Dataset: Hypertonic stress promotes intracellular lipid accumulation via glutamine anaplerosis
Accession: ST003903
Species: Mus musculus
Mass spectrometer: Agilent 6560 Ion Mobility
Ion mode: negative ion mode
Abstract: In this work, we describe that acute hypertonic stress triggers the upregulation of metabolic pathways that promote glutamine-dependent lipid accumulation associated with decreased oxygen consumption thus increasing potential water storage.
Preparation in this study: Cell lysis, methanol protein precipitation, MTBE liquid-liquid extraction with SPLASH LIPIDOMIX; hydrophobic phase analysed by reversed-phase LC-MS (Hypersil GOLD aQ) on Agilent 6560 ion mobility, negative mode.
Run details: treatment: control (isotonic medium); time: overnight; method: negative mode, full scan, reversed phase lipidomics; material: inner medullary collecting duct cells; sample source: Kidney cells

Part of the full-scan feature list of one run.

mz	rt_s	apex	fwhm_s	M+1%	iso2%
417.2856	327	2.8e4	10	-	-
592.3616	328	6.0e4	19	33	12
464.3145	328	3.6e4	10	31	-
526.3519	333	1.5e6	9	26	5
466.3303	333	1.9e5	10	27	5
1007.7033	333	3.0e4	8	60	19
409.2725	337	5.4e4	10	22	-
550.3512	338	5.6e4	10	31	-
436.2838	339	7.2e5	10	24	-
443.3012	339	3.1e4	12	31	-
599.3201	340	2.5e5	10	32	8
438.2989	343	3.9e5	10	24	4
552.3672	344	4.9e5	10	31	6
492.3454	345	5.0e4	10	31	-
504.3093	347	9.4e4	22	29	-
489.2772	349	9.0e4	10	29	8
524.2998	349	4.9e4	17	-	-
462.2989	350	2.3e5	10	26	-
277.2173	351	7.1e4	8	21	-
511.3043	352	2.7e4	10	-	-
464.3145	354	2.1e5	11	26	-
327.2332	355	5.0e5	8	24	4
283.2432	355	1.1e5	8	21	5
568.3619	358	1.3e5	9	32	7
253.2176	366	1.2e5	9	18	-
530.3255	366	1.0e5	11	30	7
523.3493	366	4.2e4	8	29	-
303.2335	373	1.1e6	8	21	3
259.2432	373	3.0e4	8	27	-
826.5965	374	4.6e4	7	51	15
473.2823	374	3.6e4	37	-	-
568.3628	375	1.6e6	9	29	6
508.3409	375	1.5e5	9	28	6
1091.7245	375	2.9e4	7	61	27
329.2487	383	1.9e5	8	26	5
548.2971	384	2.8e4	11	34	-
480.3102	385	2.1e6	10	24	4
594.3776	385	1.7e5	11	36	9
961.6256	385	6.2e4	8	51	17
279.2330	389	1.1e5	15	23	-
719.5641	391	3.1e4	8	44	-
506.3260	395	1.2e5	21	31	-
463.2887	396	3.4e4	10	32	-
329.2487	407	5.4e4	9	30	-
279.2329	409	1.4e5	9	25	-
552.3668	409	4.3e4	11	34	-
554.3830	415	3.6e5	9	31	6
494.3617	415	3.4e4	9	31	-
305.2488	416	1.0e5	10	22	-
532.3408	417	6.4e4	11	31	8
464.3150	421	1.7e5	10	26	-
466.3302	426	2.1e5	10	28	4
305.2489	433	4.3e5	7	23	3
639.5741	434	4.1e4	8	41	-
331.2643	438	9.9e4	8	24	-
255.2331	440	2.2e5	9	18	-
165.0190	451	2.7e4	10	-	-
281.2490	452	7.5e5	11	19	3
473.2822	452	7.6e4	23	29	13
325.1846	452	5.6e4	8	19	-
655.4215	452	5.0e4	8	41	-
311.1689	452	4.8e4	8	18	19
185.0277	452	3.2e4	9	-	-
113.0607	452	3.0e4	31	-	-
596.3931	461	5.0e4	10	36	-
465.3046	463	3.9e5	8	31	9
307.2643	470	1.2e5	9	20	-
465.4311	473	3.2e4	16	35	-
622.4087	475	3.9e4	15	36	-
269.2486	484	2.6e5	9	18	3
534.3565	485	1.2e5	10	33	7
333.2797	500	3.4e4	9	25	-
492.3458	502	4.3e4	9	30	-
283.2645	529	3.6e5	8	20	2
473.2820	529	4.3e4	22	32	14
309.2798	537	1.0e5	9	22	-
112.9854	543	1.3e5	41	-	-
650.4398	555	2.8e4	12	41	-
248.9727	572	1.7e5	310	-	-
297.2802	573	6.5e5	9	22	3
473.2821	573	6.0e4	12	30	18
325.1846	573	3.0e4	8	-	-
165.0191	573	3.0e4	7	-	-
311.1689	573	2.6e4	8	-	-
865.5018	573	2.6e4	7	52	-
655.4214	574	8.8e4	6	42	13
791.4862	590	2.6e4	16	55	18
507.4778	597	4.0e4	13	38	-
717.4711	610	4.0e4	20	39	-
337.3111	624	2.6e4	12	27	-
776.4985	628	5.1e4	8	44	19
691.4549	634	4.8e4	8	43	-
652.4557	636	4.1e4	9	43	-
717.4710	642	3.9e5	8	41	-
767.4862	642	6.6e4	8	46	-
564.4031	642	3.1e4	8	33	-
855.5020	643	3.1e4	22	53	21
793.5018	645	4.6e4	25	51	-
819.5176	651	2.1e5	15	52	-
526.4475	652	2.1e5	7	35	7
480.4424	652	3.4e4	8	40	-
822.5283	653	1.2e5	9	50	16
743.4865	655	2.3e5	9	46	-
512.3955	667	2.9e4	6	-	-
537.4883	668	4.9e4	12	34	23
595.5277	668	3.4e4	12	39	-
1238.7703	668	2.9e4	7	88	-
1175.7751	669	1.6e5	6	81	35
848.5444	669	1.5e5	18	54	-
760.4948	669	9.3e4	9	53	-
473.2821	669	7.6e4	15	29	18
607.5632	669	4.2e4	11	45	-
738.5074	669	3.7e4	7	66	46
245.1025	669	2.6e4	10	-	-
609.5445	669	2.5e4	12	45	-
769.5025	670	4.1e5	7	47	-
719.4871	670	3.7e5	7	41	12
881.5178	670	1.6e5	6	51	20
845.5333	670	1.0e5	9	52	-
819.5162	670	6.3e4	9	53	-
635.5613	670	6.1e4	10	45	36
173.0454	670	6.0e4	12	-	-
325.1847	670	4.6e4	10	23	-
311.1688	670	4.2e4	11	-	-
739.4620	670	3.2e4	5	-	-
593.5144	670	2.6e4	10	43	-
745.5027	671	3.6e6	8	43	11
795.5180	671	3.6e5	8	48	-
821.5333	671	3.3e5	8	52	15
722.4975	671	2.4e5	8	43	11
531.3502	671	1.8e5	7	30	9
505.3509	671	1.4e5	9	33	8
113.0608	671	6.4e4	10	-	-
710.4760	671	5.3e4	7	50	-
783.5214	671	4.3e4	8	52	-
530.3532	671	4.2e4	6	-	-
504.3543	671	3.6e4	9	-	-
185.0281	671	3.6e4	10	-	-
718.4780	671	2.9e4	7	-	-
764.5220	671	2.8e4	8	64	-
421.1888	671	2.8e4	8	-	-
651.5551	671	2.8e4	10	42	59
679.5841	671	2.6e4	10	54	-
874.5603	672	5.9e4	8	53	-
782.5322	672	3.3e4	8	-	-
785.5346	672	2.5e4	7	76	-
771.5179	673	5.5e5	8	50	14
798.5300	673	2.6e5	9	47	13
112.9854	673	2.1e5	17	-	-
831.5024	673	1.7e5	6	50	18
907.5333	673	1.2e5	9	56	20
731.4865	673	1.0e5	6	48	-
479.3518	673	3.3e4	10	-	-
693.5959	673	2.7e4	11	-	-
551.5029	674	3.8e4	11	43	-
719.5332	675	1.8e5	9	45	13
165.0192	676	3.7e4	7	-	-
1354.7831	680	6.3e4	8	78	34
745.5498	681	7.7e5	9	45	11
660.4605	683	2.5e4	19	42	-
748.5138	687	1.0e6	10	43	11
736.4920	687	1.8e5	9	48	13
778.5144	688	9.5e4	8	46	18
540.4635	688	2.6e4	8	39	-
688.4878	688	2.6e4	9	36	-
857.5183	689	5.3e5	9	52	16
824.5444	689	2.6e5	21	-	-
807.5022	689	1.1e5	16	46	14
742.5471	689	3.8e4	7	51	19
718.4809	691	4.7e4	8	-	-
774.5294	692	1.6e6	20	43	11
825.5475	692	1.3e5	21	-	-
842.5174	692	2.8e4	27	-	-
549.5250	694	1.1e5	29	42	-
883.5344	695	1.1e6	10	51	16
821.5330	695	5.2e4	18	53	-
833.5182	696	3.1e5	21	48	14
744.4967	696	3.6e4	10	-	-
808.5465	696	3.3e4	10	50	19
686.4762	698	1.7e5	9	42	-
365.3426	698	3.9e4	7	23	-
769.5022	699	2.8e4	9	-	-
719.4875	700	1.8e5	8	52	-
797.5333	700	1.1e5	21	-	-
760.4989	701	5.3e4	7	50	-
762.5093	703	9.1e4	9	-	-
795.5176	703	3.3e4	11	55	-
1475.0324	703	2.8e4	9	94	46
745.5031	704	2.7e6	9	42	-
813.4900	704	4.3e4	10	47	-
1492.0118	704	2.9e4	7	94	48
845.5187	706	2.6e4	9	55	-
736.5101	707	6.7e4	8	45	-
847.5481	707	2.6e4	16	64	-
782.5015	707	2.5e4	18	50	-
812.5436	708	3.1e4	10	63	24
823.5486	709	4.1e4	18	-	-
871.5348	710	4.8e4	14	54	19
733.5499	711	3.0e5	9	44	11
694.4814	712	1.2e5	8	42	-
732.4842	712	8.5e4	25	47	-
771.5186	713	1.0e6	9	46	-
579.5352	714	5.8e4	25	43	-
828.5629	717	1.4e6	8	43	12
850.5607	717	1.3e6	8	49	15
896.5561	717	2.8e4	12	84	34
758.5005	718	6.0e4	31	-	-
708.5182	718	5.5e4	10	44	-
784.5480	718	5.2e4	10	63	-
918.5471	718	2.6e4	9	60	-
1109.6938	719	6.6e4	7	66	24
1063.6886	719	3.3e4	8	64	26
747.5177	720	4.0e5	23	-	-
876.5760	721	5.3e5	10	53	17
833.5183	721	2.6e5	8	48	-
736.4931	721	9.9e4	7	47	-
696.4966	721	2.7e4	7	44	-
762.5137	722	4.9e5	8	49	-
843.5386	722	1.5e5	8	51	15
554.4791	722	1.2e5	7	40	8
895.5687	723	2.7e4	9	-	-
847.5350	724	2.9e4	14	50	-
800.5452	725	4.8e5	40	49	-
869.5546	725	4.3e5	9	53	17
788.5308	725	3.5e5	10	49	15
773.5341	726	1.3e6	17	-	-
580.4951	726	2.7e5	8	39	9
909.5490	727	9.9e4	9	55	-
740.5467	728	6.5e6	8	39	9
720.4975	728	6.3e5	9	47	-
739.5394	728	3.7e5	8	-	-
1482.0973	728	1.5e5	6	83	40
808.5402	728	1.0e5	12	46	-
1515.0840	728	6.3e4	8	81	44
1462.0485	728	3.1e4	6	102	53
767.5012	728	2.9e4	7	48	-
712.4919	730	9.5e4	9	43	-
746.5123	731	2.4e5	9	-	-
734.5338	732	1.5e5	18	44	13
759.5173	732	1.2e5	9	-	-
661.5198	732	6.4e4	7	53	-
473.3997	732	4.6e4	6	36	-
793.5179	732	3.1e4	9	-	-
927.5214	733	3.1e4	7	51	-
859.5343	734	1.5e6	8	48	15
810.5646	734	1.7e5	8	52	17
760.5460	734	1.5e5	11	43	-
814.5590	734	3.5e4	16	-	-
836.5797	735	8.1e4	9	51	-
722.5086	736	9.3e4	18	45	13
819.5360	736	4.3e4	15	48	25
826.5605	737	2.4e6	7	49	14
1532.0904	737	6.0e4	6	93	-
818.5184	737	4.2e4	7	-	-
894.5469	737	3.7e4	7	-	-
750.5295	738	2.8e6	8	42	11
852.5762	738	9.4e5	10	51	16
1456.0595	738	3.5e4	5	87	44
1591.0808	738	2.6e4	7	105	-
1482.0792	739	1.2e5	5	89	44
878.5905	739	1.2e5	11	59	21
1558.1041	739	1.0e5	6	93	-
844.5327	740	8.0e4	9	-	-
663.5356	740	5.9e4	7	47	14
1584.1195	740	5.8e4	7	93	51
793.5337	740	2.8e4	20	-	-
776.5452	741	8.1e6	10	42	11
1508.0905	741	2.3e5	7	92	45
1453.1053	741	5.6e4	8	83	42
1470.0536	741	5.2e4	7	89	-
1529.1239	741	3.2e4	7	95	-
738.5082	742	8.2e5	8	45	-
799.5493	742	4.2e5	18	-	-
1479.1099	742	3.2e5	8	91	43
1441.0727	742	3.9e4	6	94	48
708.4974	742	3.0e4	8	47	-
1555.1388	742	2.9e4	7	91	55
687.5443	743	1.1e5	9	-	-
1496.0635	743	3.8e4	16	92	-
809.5179	743	3.5e4	8	-	-
747.5661	744	6.7e6	9	43	10
1450.1294	744	1.7e5	6	89	44
815.5535	744	6.7e4	10	46	13
825.5663	744	5.3e4	16	-	-
911.5647	745	1.8e5	9	50	18
1505.1229	745	1.6e5	7	89	43
834.5634	745	1.4e5	10	-	-
1588.1145	745	1.0e5	7	92	48
1617.0934	745	6.8e4	11	100	-
1467.0879	745	3.6e4	8	86	51
810.5753	745	2.7e4	7	-	-
1391.0581	745	2.6e4	7	81	50
885.5501	746	5.7e6	8	50	14
764.5241	746	7.1e5	10	46	14
688.4926	746	4.9e5	18	42	10
1485.1977	746	6.8e4	7	91	43
1514.1810	746	4.9e4	11	89	45
782.6383	747	1.6e6	8	45	12
781.6312	747	6.7e4	9	-	-
1643.1085	747	6.1e4	8	106	55
1540.1947	747	4.7e4	9	88	45
1623.1849	747	2.9e4	7	96	52
835.5355	748	9.4e5	8	46	13
1449.0769	748	5.9e4	7	-	-
744.5626	749	1.7e5	8	45	-
860.5764	749	5.4e4	10	-	-
1484.1492	749	3.1e4	6	-	-
746.5134	750	2.8e6	8	-	-
714.5084	750	7.9e5	18	44	18
1504.0732	750	9.4e4	9	-	-
814.5009	750	2.6e4	7	-	-
1494.0336	750	2.5e4	6	101	-
1478.0579	751	1.1e5	7	-	-
1446.0524	751	4.9e4	15	95	48
861.5504	752	1.6e6	13	48	14
1593.0947	752	6.0e4	10	89	-
772.5290	753	7.1e5	10	-	-
1534.1043	753	1.9e5	17	93	46
1505.0865	753	1.1e5	10	-	-
1530.0889	753	2.7e4	9	-	-
747.5194	754	2.4e6	11	-	-
568.4948	754	2.3e5	8	40	8
1619.1053	754	4.8e4	18	84	-
802.5608	755	4.9e6	21	45	11
1560.1192	755	1.0e5	16	97	50
1506.0898	756	8.7e4	11	62	-
1481.0775	756	3.6e4	9	-	-
814.5627	756	3.5e4	13	-	-
794.5353	756	2.5e4	14	46	-
1568.1186	756	2.5e4	14	92	-
784.5441	757	5.0e4	11	46	-
1595.1347	757	3.6e4	7	55	24
677.5515	757	2.9e4	8	46	-
836.5811	758	7.2e5	16	52	-
1531.0949	758	4.0e4	14	122	85
1586.1329	758	3.5e4	13	90	-
696.4973	760	3.5e5	7	43	-
863.5921	760	2.0e5	11	29	-
840.5772	760	3.3e4	15	52	24
773.5352	761	1.1e6	11	69	-
873.5501	762	2.1e5	8	52	16
828.5764	764	1.2e6	15	47	14
761.5182	764	3.1e5	13	27	6
897.5791	764	2.9e4	9	-	-
896.5642	764	2.6e4	14	-	-
845.5511	765	6.7e4	20	54	-
786.5497	766	2.4e5	4	51	-
911.5653	766	4.7e4	8	58	-
810.5640	767	7.7e5	6	51	-
1581.1738	768	3.8e4	18	92	51
1529.1473	768	3.6e4	13	-	-
1563.1622	768	3.3e4	7	97	-
764.5424	769	1.3e5	8	46	-
1555.1627	769	5.0e4	11	91	45
1514.1175	769	3.6e4	12	79	-
748.5291	770	2.5e6	12	47	-
752.5289	770	4.9e4	14	-	-
751.5818	770	3.6e4	5	-	-
1498.0642	770	3.3e4	10	92	-
797.6048	771	9.4e6	10	44	11
722.5134	771	5.8e6	8	44	-
1475.1169	771	3.9e5	6	88	42
1550.2079	771	3.1e5	7	87	42
1501.1323	771	1.6e5	9	94	48
1446.0310	771	1.0e5	6	91	47
1472.0469	771	9.4e4	8	93	-
865.5926	771	8.7e4	10	58	20
737.5817	771	7.2e4	10	48	14
796.5979	772	4.8e5	11	-	-
1549.1995	772	3.6e4	8	-	-
709.5517	773	3.7e5	7	40	10
775.5474	773	2.9e5	23	-	-
734.5337	773	1.3e5	11	48	-
1513.1256	773	3.1e4	13	-	-
1462.1529	773	2.5e4	7	97	43
1640.1654	774	3.1e4	11	92	50
702.5078	775	5.9e4	9	47	14
1614.1488	775	5.2e4	7	85	44
1543.1476	775	4.1e4	12	95	-
1504.1436	775	3.7e4	17	-	-
790.5549	776	6.2e5	12	47	-
878.5910	776	2.9e5	8	54	-
663.5726	776	7.0e4	7	50	-
1425.0959	776	2.9e4	7	86	47
849.5531	776	2.8e4	9	54	-
861.5499	777	1.7e6	8	49	14
672.4975	777	6.4e5	8	41	-
871.5696	777	1.5e5	8	53	-
904.6058	777	3.8e4	10	56	-
1591.1961	777	2.8e4	10	93	50
801.5653	778	2.8e5	16	-	-
1565.1805	778	3.7e4	9	94	49
1516.1126	778	2.7e4	10	94	-
750.5438	779	1.2e6	11	43	12
816.5757	779	3.2e5	14	49	15
728.5243	779	7.9e4	18	46	15
812.5813	780	1.7e6	9	47	13
838.5970	780	1.4e6	10	52	15
724.5284	780	1.2e6	8	44	11
821.5518	780	8.2e4	12	48	-
